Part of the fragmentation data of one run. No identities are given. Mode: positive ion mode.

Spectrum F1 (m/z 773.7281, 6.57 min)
[117.092 20 / 133.087 36 / 175.095 15 / 177.113 28 / 221.135 36 / 265.158 30 / 270.315 33 / 315.291 24 / 353.215 34 / 397.243 20 / 401.151 20 / 441.278 18 / 447.362 17 / 591.359 19 / 592.357 16 / 707.485 100 / 708.500 16 / 771.489 28]

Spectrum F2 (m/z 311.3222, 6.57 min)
[121.130 14 / 123.116 13 / 157.040 11 / 173.131 15 / 183.135 18 / 195.167 11 / 201.088 12 / 231.164 12 / 255.916 11 / 265.178 13 / 270.312 18 / 270.800 13 / 279.232 23 / 289.704 15 / 293.179 11 / 309.124 23 / 309.165 18 / 309.241 100]

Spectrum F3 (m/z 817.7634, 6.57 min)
[133.087 30 / 142.174 11 / 175.092 16 / 257.060 12 / 270.314 100 / 271.313 15 / 309.191 18 / 372.237 11 / 397.236 12 / 486.327 12 / 503.344 15 / 635.385 14 / 685.521 13 / 751.513 79 / 752.522 29 / 753.526 12 / 773.509 12 / 815.515 13]

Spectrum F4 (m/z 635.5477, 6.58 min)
[191.094 10 / 270.317 14 / 291.196 10 / 308.210 11 / 319.223 100 / 320.226 33 / 321.071 11 / 321.232 11 / 332.066 10 / 337.233 11 / 341.206 68 / 342.213 23 / 359.211 10 / 435.130 10 / 491.289 11 / 535.340 10 / 617.416 18 / 633.414 42]

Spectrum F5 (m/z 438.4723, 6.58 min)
[133.085 10 / 144.076 18 / 159.109 7 / 177.110 7 / 185.132 7 / 187.013 8 / 239.150 40 / 240.151 12 / 254.140 7 / 267.184 7 / 273.031 8 / 351.697 9 / 377.326 9 / 386.166 7 / 417.245 17 / 419.341 8 / 421.352 100 / 422.355 34]

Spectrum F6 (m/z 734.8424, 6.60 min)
[177.111 7 / 227.032 4 / 270.315 100 / 271.264 4 / 271.319 14 / 309.178 4 / 319.228 5 / 394.271 4 / 423.284 4 / 424.480 4 / 437.322 4 / 465.378 5 / 513.214 4 / 601.132 4 / 663.464 22 / 664.471 13 / 665.475 9 / 731.534 6]

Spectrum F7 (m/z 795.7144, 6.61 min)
[791.590 99 / 792.591 100]

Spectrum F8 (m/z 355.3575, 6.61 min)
[109.065 4 / 120.067 3 / 186.782 4 / 201.167 4 / 271.325 3 / 333.183 5 / 353.265 100 / 353.326 3]

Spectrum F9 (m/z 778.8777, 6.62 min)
[192.059 3 / 270.315 100 / 271.258 3 / 271.320 27 / 272.322 6 / 275.209 3 / 309.242 5 / 317.296 4 / 327.197 4 / 343.240 3 / 353.201 3 / 399.337 3 / 412.344 4 / 509.399 3 / 509.439 3 / 707.489 24 / 708.492 9 / 709.491 4]

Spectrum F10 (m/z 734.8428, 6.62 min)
[186.113 5 / 221.135 6 / 225.138 5 / 250.153 5 / 258.082 4 / 270.315 100 / 271.317 27 / 309.190 4 / 372.972 4 / 448.375 5 / 465.368 8 / 497.168 5 / 548.321 5 / 576.305 5 / 663.467 21 / 664.460 12 / 731.455 5 / 731.537 12]

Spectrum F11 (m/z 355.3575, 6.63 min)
[133.085 4 / 145.103 4 / 149.058 5 / 169.201 5 / 173.131 5 / 190.065 5 / 240.172 4 / 252.181 4 / 281.248 6 / 283.282 5 / 293.209 6 / 298.271 4 / 311.243 5 / 337.186 5 / 339.160 5 / 353.177 6 / 353.222 4 / 353.267 100]

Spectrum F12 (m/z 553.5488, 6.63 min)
[127.149 13 / 133.085 77 / 177.112 66 / 183.211 31 / 184.211 14 / 221.138 28 / 265.162 21 / 270.315 37 / 271.263 43 / 283.173 16 / 309.192 16 / 315.288 46 / 327.201 22 / 371.227 100 / 372.228 25 / 465.383 15 / 539.419 14 / 551.352 33]

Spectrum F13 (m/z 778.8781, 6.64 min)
[134.088 8 / 181.056 4 / 270.314 100 / 271.318 24 / 289.122 4 / 348.907 4 / 355.289 4 / 415.274 4 / 480.304 4 / 527.064 4 / 547.182 4 / 707.490 37 / 708.497 19 / 709.501 6 / 730.581 4 / 774.581 5 / 775.470 6 / 775.568 7]

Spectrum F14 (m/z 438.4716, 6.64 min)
[131.069 4 / 133.084 13 / 177.110 6 / 196.011 4 / 199.132 4 / 210.106 4 / 239.148 28 / 271.261 6 / 272.250 4 / 303.189 6 / 314.235 4 / 355.108 4 / 406.261 4 / 417.251 7 / 421.352 100 / 422.355 25 / 422.412 4 / 423.353 5]

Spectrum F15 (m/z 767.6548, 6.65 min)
[175.143 25 / 177.107 27 / 205.141 43 / 217.126 26 / 241.097 30 / 258.054 27 / 270.315 100 / 304.113 25 / 362.233 33 / 384.250 28 / 403.911 27 / 418.061 26 / 502.128 26 / 637.755 28 / 723.468 30 / 749.226 31 / 764.696 33 / 765.538 41]

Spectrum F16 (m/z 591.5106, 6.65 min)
[159.117 28 / 197.079 35 / 207.054 28 / 209.078 27 / 212.104 29 / 213.111 28 / 235.245 27 / 266.814 31 / 270.321 54 / 307.178 35 / 322.007 28 / 406.751 31 / 430.408 27 / 509.401 27 / 547.353 100 / 551.192 27 / 589.392 53 / 589.637 34]

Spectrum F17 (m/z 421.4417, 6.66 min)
[111.116 5 / 127.148 5 / 133.084 13 / 144.077 4 / 151.092 6 / 166.094 5 / 177.111 20 / 195.125 7 / 196.100 5 / 210.115 5 / 239.148 100 / 240.162 7 / 285.157 7 / 357.248 5 / 375.244 5 / 387.256 13 / 387.756 8 / 419.278 10]

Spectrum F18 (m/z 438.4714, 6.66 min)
[121.098 5 / 132.039 5 / 133.087 15 / 144.101 5 / 169.110 6 / 177.114 15 / 222.136 6 / 239.148 50 / 240.154 11 / 289.161 6 / 294.100 6 / 299.203 8 / 315.291 8 / 340.205 9 / 417.731 5 / 421.351 100 / 422.354 34 / 435.767 6]

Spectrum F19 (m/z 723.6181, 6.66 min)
[201.109 31 / 226.945 32 / 265.167 32 / 287.039 31 / 294.226 30 / 309.246 33 / 353.218 36 / 355.299 42 / 384.176 33 / 390.315 30 / 478.209 34 / 482.186 32 / 539.229 37 / 635.356 37 / 658.238 34 / 704.250 38 / 705.544 43 / 721.486 100]

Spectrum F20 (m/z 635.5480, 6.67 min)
[177.109 46 / 180.118 27 / 182.067 36 / 205.027 31 / 311.249 30 / 356.292 26 / 362.222 31 / 365.068 28 / 455.248 27 / 474.817 32 / 475.316 37 / 475.346 29 / 489.343 26 / 588.932 29 / 591.373 42 / 619.205 27 / 632.497 27 / 633.414 100]

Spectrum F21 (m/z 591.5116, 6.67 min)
[119.088 41 / 146.071 36 / 161.128 36 / 238.043 35 / 267.130 39 / 270.318 34 / 289.281 33 / 291.237 36 / 317.173 33 / 362.758 39 / 407.185 47 / 489.149 35 / 493.056 35 / 547.351 70 / 561.409 35 / 573.401 37 / 589.383 100 / 589.479 55]

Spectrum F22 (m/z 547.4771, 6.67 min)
[183.075 43 / 199.127 50 / 233.071 41 / 257.051 41 / 280.243 57 / 293.210 40 / 303.184 47 / 340.213 54 / 371.268 41 / 385.171 41 / 459.297 43 / 459.976 47 / 482.230 45 / 504.328 52 / 527.996 43 / 529.367 74 / 545.361 100 / 545.834 45]

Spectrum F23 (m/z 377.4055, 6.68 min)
[101.064 4 / 107.070 5 / 113.132 8 / 125.135 8 / 133.085 30 / 134.095 4 / 144.074 8 / 151.096 11 / 177.113 19 / 188.098 4 / 195.123 100 / 196.126 10 / 229.072 4 / 230.152 8 / 257.191 4 / 361.230 5 / 375.255 6 / 375.309 4]

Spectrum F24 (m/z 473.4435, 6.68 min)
[155.107 37 / 166.091 35 / 184.217 43 / 187.106 39 / 207.057 43 / 245.099 35 / 254.140 71 / 277.147 36 / 279.205 65 / 281.166 36 / 287.163 38 / 289.162 45 / 309.187 48 / 373.209 100 / 373.711 35 / 409.774 44 / 450.286 36 / 464.319 43]

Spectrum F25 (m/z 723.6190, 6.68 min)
[125.131 34 / 137.134 37 / 177.111 38 / 270.313 59 / 286.176 34 / 309.239 44 / 311.257 35 / 315.297 35 / 345.977 33 / 373.164 39 / 384.257 34 / 399.319 37 / 438.316 38 / 538.661 39 / 679.421 58 / 685.416 39 / 720.490 51 / 721.508 100]

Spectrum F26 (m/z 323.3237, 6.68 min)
[128.116 64 / 133.105 55 / 139.119 61 / 160.115 73 / 180.150 58 / 201.156 57 / 209.081 60 / 231.222 61 / 256.907 52 / 267.214 66 / 284.271 57 / 299.131 95 / 303.231 93 / 306.261 57 / 320.238 55 / 321.169 64 / 321.234 100 / 321.329 62]

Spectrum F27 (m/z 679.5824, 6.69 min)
[109.070 43 / 153.052 34 / 155.042 45 / 226.957 36 / 227.146 33 / 229.012 33 / 235.129 38 / 245.071 36 / 307.154 34 / 335.193 35 / 359.229 34 / 362.232 44 / 451.216 34 / 591.372 34 / 635.400 70 / 659.336 35 / 661.445 36 / 677.464 100]

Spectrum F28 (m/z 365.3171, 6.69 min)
[133.087 12 / 155.101 12 / 188.109 11 / 199.125 14 / 221.129 12 / 226.092 12 / 233.071 11 / 249.053 14 / 265.149 11 / 316.174 11 / 329.252 13 / 332.179 11 / 340.723 11 / 345.237 14 / 349.275 12 / 362.731 44 / 363.247 100 / 363.747 11]

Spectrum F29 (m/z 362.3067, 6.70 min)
[133.079 21 / 177.111 20 / 179.149 28 / 197.130 21 / 215.190 23 / 219.119 24 / 237.147 21 / 249.122 21 / 252.174 21 / 269.303 23 / 271.126 41 / 272.138 24 / 277.096 38 / 319.174 21 / 321.123 36 / 340.216 100 / 340.727 28 / 360.227 32]

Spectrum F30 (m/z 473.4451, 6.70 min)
[109.065 68 / 154.097 81 / 176.031 63 / 177.108 63 / 183.218 64 / 188.103 63 / 229.199 69 / 246.200 63 / 287.045 64 / 326.187 62 / 331.223 100 / 353.662 69 / 393.123 70 / 424.341 67 / 431.234 62 / 453.293 63 / 464.821 68 / 471.302 64]

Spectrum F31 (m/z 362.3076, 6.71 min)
[111.078 39 / 123.039 39 / 145.984 43 / 156.109 41 / 158.974 42 / 189.046 52 / 195.121 62 / 199.124 42 / 233.076 70 / 262.068 39 / 271.134 73 / 293.207 42 / 296.099 47 / 296.305 38 / 301.140 39 / 318.719 76 / 340.209 41 / 360.228 100]

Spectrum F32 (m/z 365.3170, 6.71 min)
[147.817 13 / 159.082 13 / 161.128 13 / 171.113 13 / 173.097 15 / 189.045 14 / 189.163 13 / 199.124 25 / 207.103 14 / 217.144 16 / 267.182 13 / 274.164 15 / 277.150 14 / 309.134 19 / 327.190 14 / 362.238 15 / 362.730 100 / 363.247 66]

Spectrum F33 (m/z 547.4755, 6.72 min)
[95.088 69 / 108.019 49 / 137.071 50 / 163.117 51 / 226.960 44 / 262.222 42 / 275.193 50 / 296.195 99 / 318.194 45 / 340.238 62 / 349.182 46 / 363.351 43 / 377.319 50 / 429.253 48 / 431.210 47 / 529.368 100 / 545.362 95 / 545.420 65]

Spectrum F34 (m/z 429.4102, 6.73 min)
[133.085 100 / 144.077 45 / 155.104 45 / 166.091 41 / 177.114 48 / 188.104 45 / 221.141 40 / 233.076 60 / 234.199 43 / 296.202 50 / 311.306 44 / 318.698 44 / 328.970 44 / 329.190 40 / 329.689 41 / 333.190 44 / 427.207 95 / 427.358 41]

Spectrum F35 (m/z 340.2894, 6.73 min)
[109.103 54 / 133.088 75 / 175.053 57 / 187.143 57 / 189.039 53 / 195.179 61 / 205.086 58 / 215.070 73 / 227.106 100 / 233.073 57 / 274.177 64 / 277.092 71 / 277.233 52 / 301.205 53 / 303.112 83 / 321.121 58 / 338.295 60 / 340.286 83]

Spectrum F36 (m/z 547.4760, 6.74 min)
[135.074 26 / 181.120 30 / 214.108 27 / 231.106 33 / 244.181 33 / 247.147 26 / 251.075 30 / 296.195 33 / 318.202 33 / 328.198 27 / 334.165 28 / 395.192 27 / 465.379 26 / 466.373 28 / 504.334 26 / 529.358 30 / 543.362 26 / 545.396 100]

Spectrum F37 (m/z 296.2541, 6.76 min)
[97.106 53 / 128.064 46 / 151.115 50 / 161.065 57 / 183.080 64 / 189.039 45 / 203.110 53 / 205.089 100 / 213.075 47 / 227.133 56 / 233.071 73 / 234.077 49 / 237.066 50 / 251.242 54 / 259.096 55 / 259.217 45 / 277.227 49 / 279.233 92]

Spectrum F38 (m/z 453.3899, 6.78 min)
[117.093 57 / 133.095 54 / 139.114 50 / 166.090 51 / 210.123 50 / 225.221 50 / 243.863 50 / 269.197 48 / 297.219 48 / 328.233 50 / 350.174 49 / 351.201 97 / 352.199 47 / 414.239 47 / 436.338 48 / 442.800 100 / 451.216 63 / 451.297 78]

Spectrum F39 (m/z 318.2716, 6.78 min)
[102.068 53 / 107.086 51 / 123.085 46 / 125.057 46 / 163.148 56 / 177.084 70 / 183.079 46 / 189.044 100 / 189.161 71 / 205.093 94 / 217.099 49 / 226.097 55 / 227.106 46 / 233.070 80 / 277.096 84 / 296.204 48 / 296.695 53 / 301.216 55]

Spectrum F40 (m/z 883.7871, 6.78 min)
[121.100 64 / 137.061 60 / 207.174 63 / 269.148 64 / 286.310 100 / 288.918 60 / 335.144 76 / 386.244 96 / 392.120 75 / 454.830 67 / 489.327 74 / 516.323 82 / 585.058 63 / 592.415 61 / 651.123 71 / 751.521 89 / 781.500 83 / 824.003 61]

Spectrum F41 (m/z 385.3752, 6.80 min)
[117.072 43 / 131.071 47 / 133.086 100 / 146.094 52 / 175.031 47 / 177.108 70 / 189.043 49 / 205.123 44 / 217.087 43 / 223.070 47 / 233.074 46 / 258.161 55 / 260.247 43 / 281.305 46 / 291.196 44 / 362.232 46 / 368.091 44 / 383.230 57]

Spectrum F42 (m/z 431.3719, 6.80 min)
[161.062 8 / 166.088 7 / 167.097 8 / 176.099 7 / 276.151 8 / 302.117 7 / 313.275 8 / 325.141 7 / 329.190 14 / 329.690 13 / 330.190 7 / 334.190 7 / 375.195 8 / 411.364 7 / 420.296 7 / 421.667 9 / 428.805 11 / 429.318 100]

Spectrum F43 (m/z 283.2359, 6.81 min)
[95.086 80 / 97.103 89 / 111.090 84 / 121.103 97 / 125.120 67 / 139.149 72 / 141.092 100 / 177.162 79 / 179.173 66 / 216.185 77 / 220.188 95 / 245.195 84 / 251.198 75 / 254.162 69 / 265.294 72 / 267.103 67 / 267.265 72 / 281.209 77]

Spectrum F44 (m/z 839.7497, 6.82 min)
[177.112 62 / 311.124 61 / 311.225 80 / 315.286 78 / 353.231 62 / 358.075 61 / 385.760 68 / 400.284 70 / 401.195 69 / 451.328 62 / 456.117 62 / 456.224 64 / 459.259 81 / 553.430 82 / 707.488 100 / 707.552 66 / 804.829 62 / 835.599 78]

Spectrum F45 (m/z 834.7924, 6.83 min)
[113.129 88 / 158.968 83 / 213.127 76 / 242.037 74 / 250.083 76 / 367.134 76 / 410.232 76 / 439.249 76 / 447.136 97 / 483.111 91 / 505.333 79 / 554.494 88 / 723.473 88 / 791.904 76 / 808.315 79 / 831.343 76 / 832.278 100 / 832.778 91]

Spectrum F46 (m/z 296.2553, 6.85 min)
[139.048 29 / 159.036 28 / 161.064 100 / 163.027 27 / 183.076 35 / 190.053 27 / 205.088 62 / 208.100 37 / 232.130 31 / 249.174 37 / 258.168 38 / 261.089 32 / 267.181 33 / 274.179 43 / 276.153 34 / 279.233 31 / 283.198 30 / 294.249 47]

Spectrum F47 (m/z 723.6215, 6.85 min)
[169.073 19 / 177.112 14 / 241.112 16 / 265.158 14 / 287.142 18 / 309.203 18 / 337.121 15 / 355.283 40 / 398.787 22 / 413.285 16 / 420.267 17 / 434.180 18 / 520.686 16 / 531.397 17 / 584.029 18 / 679.421 19 / 679.466 15 / 721.504 100]

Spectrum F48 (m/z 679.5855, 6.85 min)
[110.034 8 / 193.067 8 / 194.129 8 / 277.103 7 / 280.175 9 / 295.107 9 / 311.259 10 / 333.307 9 / 362.941 8 / 394.223 9 / 397.307 7 / 421.361 8 / 503.300 11 / 527.259 7 / 582.396 7 / 635.397 17 / 677.478 100 / 677.574 14]

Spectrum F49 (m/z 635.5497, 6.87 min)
[130.155 6 / 133.099 6 / 203.076 8 / 208.135 5 / 210.952 6 / 233.070 6 / 259.288 5 / 311.259 7 / 335.210 8 / 352.737 5 / 378.327 8 / 453.300 5 / 476.052 6 / 547.364 8 / 553.431 15 / 591.379 14 / 592.381 10 / 633.451 100]

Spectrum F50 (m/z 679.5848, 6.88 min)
[145.017 8 / 164.012 8 / 176.081 7 / 204.067 7 / 207.105 7 / 271.160 8 / 274.117 7 / 293.114 7 / 311.251 11 / 333.180 8 / 345.236 9 / 356.281 7 / 397.243 7 / 493.284 7 / 553.234 9 / 595.743 8 / 597.449 8 / 677.476 100]

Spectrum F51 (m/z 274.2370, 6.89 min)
[128.068 42 / 133.084 29 / 139.053 32 / 140.102 30 / 145.020 42 / 145.098 37 / 161.065 63 / 181.120 37 / 183.077 100 / 189.041 42 / 207.054 30 / 208.221 33 / 211.047 32 / 229.111 31 / 233.069 65 / 252.085 33 / 272.033 38 / 272.328 37]

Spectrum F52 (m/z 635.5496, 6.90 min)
[158.991 11 / 200.065 10 / 224.962 9 / 302.218 9 / 312.262 9 / 331.197 11 / 355.197 9 / 360.081 10 / 377.318 14 / 383.165 9 / 384.745 12 / 389.250 9 / 591.382 11 / 592.385 14 / 593.382 10 / 619.437 11 / 632.417 14 / 633.455 100]

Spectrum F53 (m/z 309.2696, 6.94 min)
[89.878 42 / 125.135 47 / 150.136 46 / 191.139 59 / 199.171 44 / 221.152 100 / 222.195 57 / 225.114 44 / 246.781 52 / 251.163 54 / 266.940 45 / 272.197 49 / 282.197 55 / 291.909 41 / 293.245 90 / 294.266 47 / 307.230 58 / 307.259 55]

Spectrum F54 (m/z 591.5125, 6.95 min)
[245.192 4 / 255.130 4 / 298.672 5 / 305.207 8 / 309.204 18 / 310.199 4 / 311.256 10 / 362.225 8 / 480.390 4 / 547.346 11 / 548.357 4 / 566.151 4 / 570.341 5 / 574.398 4 / 584.159 4 / 589.292 8 / 589.427 100 / 589.500 7]

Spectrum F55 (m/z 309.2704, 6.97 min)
[145.020 38 / 163.145 40 / 165.125 29 / 169.125 30 / 175.037 30 / 175.129 34 / 191.138 30 / 206.162 32 / 212.092 36 / 221.150 100 / 223.154 34 / 235.180 30 / 248.920 30 / 263.037 31 / 268.229 30 / 272.190 38 / 307.264 94 / 307.289 32]

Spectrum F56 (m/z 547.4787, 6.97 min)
[126.063 6 / 183.209 6 / 189.042 9 / 258.273 6 / 259.278 6 / 280.155 6 / 327.243 6 / 332.001 6 / 334.161 8 / 335.228 6 / 340.722 6 / 399.300 6 / 430.477 8 / 467.478 7 / 487.358 6 / 503.328 8 / 530.377 9 / 545.398 100]

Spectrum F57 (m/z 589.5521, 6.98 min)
[161.133 47 / 203.142 50 / 219.127 66 / 269.136 51 / 269.211 47 / 281.249 49 / 301.141 70 / 305.212 95 / 306.158 47 / 319.159 49 / 327.214 54 / 360.213 48 / 410.220 55 / 453.211 48 / 457.316 52 / 491.368 56 / 547.350 100 / 587.421 76]

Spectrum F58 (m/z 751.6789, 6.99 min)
[179.024 57 / 321.128 58 / 335.211 58 / 355.281 100 / 377.229 54 / 379.075 59 / 395.318 70 / 396.252 60 / 399.256 58 / 419.130 52 / 469.153 54 / 558.263 53 / 624.204 53 / 646.411 66 / 693.350 75 / 706.361 59 / 748.557 65 / 749.511 53]

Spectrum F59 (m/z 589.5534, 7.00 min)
[217.035 68 / 218.203 65 / 229.018 62 / 235.092 67 / 281.246 66 / 305.207 75 / 311.258 91 / 329.205 63 / 363.246 72 / 397.315 65 / 413.377 100 / 513.109 70 / 530.787 81 / 573.391 61 / 586.258 80 / 586.393 68 / 586.441 77 / 587.400 70]

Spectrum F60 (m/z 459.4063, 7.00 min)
[126.025 9 / 142.087 8 / 146.106 10 / 188.119 9 / 205.123 9 / 209.103 8 / 230.154 9 / 252.165 8 / 255.092 8 / 274.184 15 / 283.191 14 / 335.224 9 / 371.263 8 / 373.213 8 / 377.328 12 / 413.281 8 / 441.325 8 / 457.351 100]

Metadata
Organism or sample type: Cyanobacteria
Instrument: maXis
Preparation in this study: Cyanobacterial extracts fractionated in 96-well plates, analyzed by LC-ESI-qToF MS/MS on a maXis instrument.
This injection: method: LC-ESI-qToF MS/MS, maXis
Data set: Cyanobacteria
